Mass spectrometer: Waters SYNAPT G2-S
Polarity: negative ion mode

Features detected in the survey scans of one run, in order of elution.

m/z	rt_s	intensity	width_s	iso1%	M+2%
241.142	426	1.4e3	29	-	-
341.192	426	1.1e3	70	-	-
543.267	426	9.2e2	32	-	-
747.269	426	8.2e2	22	-	-
475.282	426	7.3e2	34	-	-
237.147	431	1.7e3	66	-	-
431.257	431	1.4e3	29	-	-
499.244	431	1.4e3	58	-	-
273.107	431	1.3e3	29	-	-
609.349	431	1.2e3	32	-	-
471.103	431	9.4e2	29	-	-
477.246	431	9.3e2	24	-	-
349.197	431	5.6e2	32	-	-
417.242	434	1.1e3	54	-	-
371.237	434	8.3e2	53	-	-
457.235	438	1.5e3	37	-	-
503.312	438	1.2e3	34	-	-
433.235	443	2.0e3	37	-	-
469.235	443	2.0e3	29	-	-
480.061	443	2.0e3	24	-	-
439.105	443	2.0e3	24	-	-
467.218	443	1.9e3	29	-	-
479.258	443	1.6e3	20	-	-
337.158	443	1.5e3	13	-	-
585.104	443	1.1e3	29	-	-
307.150	443	6.2e2	36	-	-
653.090	443	6.0e2	24	-	-
481.234	446	1.6e3	17	-	-
345.186	446	1.5e3	17	-	-
491.218	446	1.2e3	17	-	-
459.250	446	1.2e3	34	-	-
393.186	446	1.1e3	21	-	-
469.269	446	1.0e3	66	40	-
447.284	446	9.5e2	17	-	-
419.258	446	8.4e2	34	-	-
311.182	446	7.3e2	12	-	-
172.990	446	3.5e2	37	-	-
493.233	451	2.2e3	21	-	-
457.271	451	1.1e3	36	-	-
481.271	451	1.0e3	44	35	21
225.067	451	8.2e2	17	-	-
209.153	451	5.4e2	28	-	-
601.219	451	3.7e2	25	-	-
242.941	451	2.9e2	56	-	-
519.268	451	2.5e2	28	-	-
381.185	455	1.8e3	17	-	-
593.355	455	1.2e3	20	-	-
461.264	455	7.0e2	20	-	-
525.259	455	6.7e2	28	-	-
351.175	455	6.6e2	20	-	-
531.170	455	6.2e2	17	-	-
383.201	455	5.9e2	28	-	-
505.327	455	4.9e2	17	-	-
329.191	455	4.0e2	17	-	-
212.001	455	3.7e2	53	-	-
549.259	455	3.1e2	32	-	-
471.288	459	1.1e3	25	-	-
197.153	459	1.1e3	24	-	-
459.286	459	9.6e2	24	-	-
381.223	459	8.2e2	15	-	-
483.288	459	5.7e2	32	-	-
285.204	459	5.5e2	23	-	-
128.929	459	2.3e2	15	-	-
347.202	463	1.8e3	28	-	-
174.955	463	1.4e3	49	-	-
371.202	463	1.2e3	28	-	-
494.231	463	1.2e3	15	-	-
427.227	463	8.4e2	20	-	-
257.077	463	8.0e2	52	-	-
393.165	463	6.2e2	40	-	-
130.966	463	5.2e2	48	-	-
600.215	463	5.1e2	33	-	-
257.173	463	4.6e2	28	-	-
256.843	463	2.2e2	23	-	-
359.202	466	2.2e3	15	22	-
223.168	466	1.4e3	23	-	-
213.148	466	1.4e3	15	-	-
289.615	466	1.0e3	37	-	-
311.218	466	8.3e2	20	-	-
342.868	466	3.9e2	23	-	-
315.250	471	5.7e2	12	-	-
423.195	471	4.7e2	32	-	-
473.304	471	3.6e2	28	-	-
409.215	471	3.2e2	16	-	-
485.303	471	2.8e2	28	-	-
441.244	475	8.8e2	20	24	-
295.187	475	4.2e2	32	-	-
258.081	475	2.4e2	45	-	-
113.990	475	2.1e2	36	-	-
413.201	479	1.5e3	12	-	-
241.178	479	9.2e2	25	-	-
385.216	479	9.0e2	28	-	-
382.198	479	8.2e2	25	-	-
266.145	479	4.4e2	32	-	-
327.186	479	3.7e2	48	-	-
373.217	483	1.3e3	16	-	-
313.234	483	1.0e3	25	-	-
265.178	483	4.4e2	16	-	-
283.188	483	3.4e2	45	-	-
177.900	488	7.0e2	33	-	-
411.232	488	5.3e2	25	-	-
399.231	488	5.2e2	32	-	-
307.190	488	4.3e2	45	-	-
387.232	491	5.3e2	20	-	-
395.239	491	3.7e2	48	-	-
375.233	491	3.3e2	25	-	-
100.925	491	2.3e2	52	-	-
401.246	491	2.0e2	20	-	-
183.009	491	1.7e2	51	-	-
315.249	495	1.6e3	16	-	-
523.278	495	6.4e2	25	-	-
297.149	495	4.5e2	40	-	-
102.949	495	3.9e2	141	-	-
271.060	495	3.0e2	25	-	-
327.213	495	2.3e2	33	-	-
281.119	495	2.1e2	28	-	-
327.174	499	5.6e2	32	-	-
258.912	499	4.9e2	16	-	-
194.924	499	2.0e2	25	-	-
299.219	499	1.9e2	25	-	-
474.277	507	2.7e2	20	-	-
313.173	507	2.4e2	36	-	-
367.209	511	3.8e2	16	-	-
725.385	511	2.8e2	36	-	-
157.929	511	1.6e2	25	-	-
426.252	511	1.5e2	31	-	-
150.915	516	6.2e2	56	-	-
588.884	516	3.7e2	36	-	-
199.850	516	2.3e2	44	-	-
330.894	516	2.2e2	53	-	-
551.295	516	1.6e2	28	-	-
333.131	519	2.8e2	31	-	-
520.897	519	2.7e2	36	-	-
187.941	519	2.2e2	61	-	-
311.165	523	9.2e2	76	26	-
398.883	523	2.2e2	64	-	-
191.020	523	1.9e2	44	-	-
315.250	527	1.6e3	20	-	-
343.244	527	1.2e3	20	-	-
146.938	527	5.3e2	149	-	-
192.927	527	4.2e2	89	-	-
174.863	527	2.3e2	96	-	-
257.210	531	6.8e2	20	-	-
294.829	531	3.2e2	28	-	-
425.253	531	2.1e2	32	-	-
351.212	539	2.3e2	53	-	-
367.240	544	8.4e2	23	-	-
255.193	544	5.6e2	28	-	-
148.919	544	2.4e2	36	-	-
283.224	547	7.2e2	28	-	-
328.899	547	5.9e2	56	-	-
407.180	547	5.8e2	43	-	-
396.885	547	4.6e2	101	-	-
353.194	547	2.8e2	56	-	-
411.234	547	1.5e2	15	-	-
269.209	551	8.6e2	53	-	-
260.916	551	2.9e2	56	-	-
181.070	551	2.8e2	89	-	-
532.856	551	1.9e2	45	-	-
165.040	555	4.4e2	76	-	-
365.226	555	3.5e2	28	-	-
260.913	555	2.2e2	33	-	-
205.122	555	1.9e2	48	-	-
297.240	559	2.3e3	20	18	-
307.191	559	2.2e3	32	19	-
184.875	559	3.0e2	28	-	-
232.827	559	1.9e2	36	-	-
394.884	564	7.9e2	52	-	-
177.902	564	4.5e2	61	-	-
432.183	564	3.1e2	32	-	-
462.869	564	2.9e2	17	-	-
398.861	564	2.7e2	56	-	-
196.902	564	2.2e2	113	-	-
332.842	564	2.1e2	53	-	-
337.200	567	2.1e3	32	19	-
449.135	567	1.1e3	48	-	-
190.927	567	8.8e2	73	-	-
258.913	567	5.8e2	68	-	-
176.894	567	5.2e2	53	-	-
294.827	567	3.3e2	52	-	-
730.718	567	2.5e2	41	-	-
750.780	567	2.4e2	24	-	-
439.109	567	2.0e2	33	-	-
421.221	567	1.9e2	40	-	-
464.869	567	1.9e2	36	-	-
194.904	572	2.2e3	73	-	-
342.867	572	1.3e3	60	-	-
216.852	572	9.6e2	28	-	-
114.934	572	9.6e2	56	-	-
326.899	572	8.0e2	48	-	-
410.854	572	6.0e2	53	-	-
199.849	572	4.5e2	56	-	-
254.923	572	4.4e2	81	-	-
630.781	572	4.3e2	45	-	-
578.856	572	4.0e2	81	-	-
172.990	572	3.5e2	152	-	-
782.710	572	3.4e2	37	-	-
646.754	572	3.2e2	73	-	-
834.742	572	2.9e2	32	-	-
756.712	572	2.7e2	45	-	-
275.023	572	2.6e2	20	-	-
405.186	572	2.4e2	20	-	-
378.268	572	2.3e2	36	-	-
368.794	572	2.0e2	20	-	-
757.809	572	1.8e2	25	-	-
344.872	572	1.8e2	28	-	-
596.829	572	1.7e2	32	-	-
117.928	575	2.0e3	93	-	-
102.957	575	1.8e3	93	-	-
271.225	575	1.5e3	17	-	-
431.185	575	1.4e3	56	38	-
427.171	575	9.3e2	12	-	-
327.249	575	9.2e2	24	-	-
118.927	575	6.8e2	56	-	-
307.154	575	6.6e2	24	-	-
256.844	575	5.9e2	37	-	-
154.947	575	4.9e2	48	-	-
588.880	575	4.9e2	48	-	-
195.904	575	4.9e2	124	-	-
290.855	575	4.8e2	76	-	-
610.801	575	4.6e2	28	-	-
272.882	575	4.4e2	40	-	-
682.796	575	3.8e2	53	-	-
171.946	575	3.8e2	61	-	-
102.933	575	3.6e2	33	-	-
186.937	575	3.6e2	45	-	-
196.867	575	3.3e2	48	-	-
180.899	575	3.0e2	56	-	-
138.019	575	2.5e2	32	-	-
159.892	575	2.5e2	28	-	-
552.767	575	2.0e2	88	-	-
274.882	579	1.9e3	56	-	-
206.896	579	1.2e3	56	-	-
104.954	579	6.5e2	52	-	-
442.886	579	6.0e2	117	-	-
662.815	579	5.9e2	45	-	-
510.871	579	4.6e2	61	-	-
478.836	579	4.0e2	32	-	-
271.059	579	3.6e2	76	-	-
800.702	579	3.0e2	28	-	-
160.935	579	2.4e2	32	-	-
225.954	579	2.2e2	28	-	-
134.864	579	2.2e2	28	-	-
568.827	579	2.0e2	24	-	-
738.742	579	1.9e2	63	-	-
377.266	584	7.9e2	63	-	-
494.811	584	5.6e2	76	-	-
782.726	584	5.0e2	40	-	-
766.748	584	4.7e2	33	-	-
546.824	584	4.6e2	48	-	-
562.796	584	3.9e2	60	-	-
510.784	584	3.9e2	65	-	-
239.833	584	3.6e2	35	-	-
382.152	584	3.5e2	60	-	-
100.925	584	3.5e2	117	-	-
748.773	584	3.4e2	37	-	-
195.049	584	3.1e2	84	-	-
183.012	584	2.9e2	101	-	-
450.137	584	2.7e2	32	-	-
814.669	584	2.7e2	49	-	-
614.812	584	2.6e2	36	-	-
138.910	584	2.5e2	52	-	-
594.828	587	7.3e2	45	-	-
306.820	587	6.3e2	56	34	-
264.851	587	3.5e2	32	-	-
714.738	587	3.3e2	56	-	-
704.706	587	3.0e2	28	-	-
830.724	587	2.5e2	43	-	-
318.947	587	2.3e2	96	-	-
724.856	587	1.9e2	25	-	-
585.104	587	1.7e2	56	-	-
604.857	592	1.2e3	60	-	-
358.840	592	6.1e2	53	-	-
348.880	592	6.0e2	43	-	-
740.825	592	4.1e2	76	-	-
264.854	592	4.0e2	37	-	-
578.771	592	3.5e2	80	-	-
172.957	592	2.9e2	76	-	-
442.799	592	2.8e2	64	-	-
179.054	592	2.8e2	106	-	-
752.712	592	2.8e2	32	-	-
646.841	592	2.7e2	93	-	-
400.826	592	2.6e2	60	-	-
662.728	592	2.6e2	93	-	-
816.746	592	2.5e2	25	-	-
758.803	592	1.9e2	20	-	-
284.838	592	1.9e2	33	-	-
132.899	592	1.9e2	36	-	-
264.962	592	1.7e2	40	-	-
238.833	595	1.3e3	60	-	-
426.827	595	5.6e2	69	-	-
798.698	595	4.4e2	45	-	-
374.806	595	3.9e2	36	-	-
730.801	595	3.6e2	132	-	-
296.885	595	3.1e2	40	-	-
376.898	595	3.0e2	160	-	-
516.814	595	3.0e2	68	-	-
794.690	595	3.0e2	60	-	-
184.914	595	2.8e2	68	-	-
444.882	595	2.6e2	25	-	-
538.869	595	2.0e2	23	-	-
374.901	600	8.4e2	72	-	-
672.843	600	7.6e2	96	-	-
222.839	600	6.9e2	48	-	-
201.857	600	4.6e2	73	-	-
134.061	600	4.2e2	45	-	-
656.869	600	3.9e2	89	-	-
332.839	600	3.5e2	41	-	-
594.741	600	3.3e2	40	-	-
172.940	600	2.5e2	73	-	-
243.060	600	2.4e2	132	-	-
484.783	600	1.7e2	36	-	-
212.909	604	8.1e2	61	-	-
433.180	604	3.9e2	48	-	-
696.760	604	3.6e2	64	-	-
401.905	604	2.4e2	33	-	-
834.752	604	2.2e2	32	-	-
275.882	607	3.3e2	65	-	-
764.750	607	2.9e2	53	-	-
101.941	607	2.7e2	33	-	-
244.973	607	2.6e2	48	-	-
228.901	607	2.5e2	125	-	-
502.832	607	2.2e2	51	-	-
128.928	612	7.3e2	152	-	-
142.927	612	3.4e2	100	-	-
586.792	612	2.5e2	40	-	-
630.784	612	2.2e2	53	-	-
200.857	615	1.7e3	89	-	-
101.934	615	1.1e3	101	-	-
333.130	615	1.0e3	32	-	-
568.811	615	5.8e2	33	-	-
358.837	615	4.5e2	28	-	-
814.760	615	4.3e2	28	-	-
236.959	615	3.9e2	81	-	-
146.922	615	3.0e2	49	-	-
224.997	615	3.0e2	40	-	-
223.838	615	2.7e2	61	-	-
137.892	615	2.2e2	72	-	-
822.699	615	1.7e2	56	-	-
518.812	615	1.5e2	41	-	-
312.832	620	4.5e2	73	-	-
392.872	620	3.2e2	84	-	-
328.805	620	2.5e2	96	-	-
712.727	620	1.9e2	44	-	-
119.034	620	1.6e2	28	-	-
730.711	623	3.9e2	56	-	-
668.750	623	3.5e2	23	-	-
806.720	623	2.7e2	68	-	-
736.747	623	2.1e2	16	-	-
311.198	628	3.3e2	43	-	-
668.759	628	2.7e2	79	-	-
374.816	628	2.3e2	25	-	-
142.050	628	2.2e2	36	-	-
184.862	628	2.0e2	35	-	-
197.991	628	1.8e2	33	-	-
365.134	632	3.4e2	48	-	-
237.942	632	2.7e2	68	-	-
296.868	632	2.2e2	36	-	-
272.882	632	2.2e2	51	-	-
177.902	632	2.0e2	20	-	-
805.727	632	1.7e2	23	-	-
838.678	632	1.7e2	40	-	-
846.704	635	4.6e2	56	-	-
280.895	635	4.4e2	116	-	-
125.929	635	2.7e2	133	-	-
486.858	635	2.6e2	31	-	-
596.825	635	2.5e2	44	-	-
309.172	635	2.0e2	28	-	-
453.919	635	1.9e2	48	-	-
278.968	635	1.9e2	135	-	-
233.968	635	1.3e2	44	-	-
402.899	640	4.8e2	56	-	-
460.856	640	4.1e2	96	-	-
358.842	640	3.3e2	23	-	-
114.935	640	2.7e2	68	-	-
705.793	640	1.8e2	36	-	-
724.854	640	1.7e2	44	-	-
191.018	640	1.5e2	28	-	-
840.719	640	1.3e2	36	-	-
814.675	643	2.2e2	61	-	-
714.738	643	1.7e2	31	-	-
406.846	648	3.1e2	96	-	-
333.921	648	2.4e2	44	-	-
296.886	648	1.9e2	44	-	-
628.776	651	3.8e2	36	-	-
165.041	651	3.3e2	79	-	-
206.987	651	1.6e2	64	-	-
181.976	651	1.5e2	23	-	-
746.776	656	5.5e2	56	-	-
516.807	656	5.1e2	20	-	-
249.961	656	5.1e2	117	-	-
141.923	656	4.9e2	81	-	-
764.743	656	3.8e2	64	-	-
432.841	656	2.8e2	23	-	-
722.764	656	2.8e2	96	-	-
670.755	656	2.4e2	44	-	-
537.877	656	2.3e2	109	-	-
492.812	656	1.8e2	33	-	-
238.814	656	1.8e2	31	-	-
178.050	660	1.1e3	205	-	-
